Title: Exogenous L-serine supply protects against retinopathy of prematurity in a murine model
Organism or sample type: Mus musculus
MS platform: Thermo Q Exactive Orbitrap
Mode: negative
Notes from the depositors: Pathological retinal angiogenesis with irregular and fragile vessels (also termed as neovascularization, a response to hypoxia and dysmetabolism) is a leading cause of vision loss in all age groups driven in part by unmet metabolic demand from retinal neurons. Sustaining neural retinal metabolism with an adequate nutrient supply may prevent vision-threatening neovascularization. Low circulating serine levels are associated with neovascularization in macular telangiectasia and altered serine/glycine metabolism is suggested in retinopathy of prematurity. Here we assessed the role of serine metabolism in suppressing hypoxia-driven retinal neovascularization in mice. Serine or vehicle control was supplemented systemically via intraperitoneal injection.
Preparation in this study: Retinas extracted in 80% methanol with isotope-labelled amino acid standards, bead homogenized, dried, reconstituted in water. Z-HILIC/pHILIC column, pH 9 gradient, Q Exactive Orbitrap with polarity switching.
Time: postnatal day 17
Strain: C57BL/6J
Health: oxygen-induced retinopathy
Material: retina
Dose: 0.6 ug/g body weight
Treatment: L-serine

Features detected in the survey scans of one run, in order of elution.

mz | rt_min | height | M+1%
236.0034 | 8.10 | 2.0e4 | -
364.9797 | 8.10 | 1.9e4 | -
117.0192 | 8.12 | 3.3e4 | -
239.9575 | 8.12 | 1.4e4 | -
147.0299 | 8.12 | 1.2e4 | -
151.0610 | 8.16 | 2.2e4 | -
199.0723 | 8.18 | 1.9e4 | -
166.9822 | 8.20 | 6.9e4 | -
196.9928 | 8.20 | 6.3e4 | -
73.0282 | 8.20 | 2.3e4 | -
194.9384 | 8.20 | 2.3e4 | -
174.9533 | 8.20 | 2.0e4 | -
94.9623 | 8.20 | 2.0e4 | -
155.9453 | 8.20 | 2.0e4 | -
176.8158 | 8.20 | 1.8e4 | -
78.9578 | 8.20 | 1.4e4 | -
248.9233 | 8.20 | 1.4e4 | -
100.9843 | 8.20 | 1.3e4 | -
156.9427 | 8.20 | 1.2e4 | -
83.0124 | 8.20 | 1.2e4 | -
194.8671 | 8.23 | 7.9e4 | -
196.8653 | 8.23 | 7.8e4 | -
107.9327 | 8.23 | 5.8e4 | -
173.9559 | 8.23 | 2.8e4 | -
784.1481 | 8.23 | 2.7e4 | 33
205.8311 | 8.23 | 2.4e4 | -
178.8139 | 8.23 | 2.3e4 | -
121.0280 | 8.23 | 1.8e4 | -
198.8635 | 8.25 | 1.6e4 | -
293.1131 | 8.28 | 3.5e4 | -
165.0766 | 8.28 | 2.8e4 | -
224.0550 | 8.28 | 2.6e4 | -
180.0651 | 8.28 | 1.2e4 | -
196.0713 | 8.30 | 3.5e4 | -
117.0192 | 8.30 | 2.4e4 | -
223.0724 | 8.30 | 1.5e4 | -
116.9272 | 8.33 | 2.1e4 | -
493.1440 | 8.33 | 2.0e4 | -
203.1326 | 8.35 | 2.8e4 | -
186.1120 | 8.35 | 1.4e4 | -
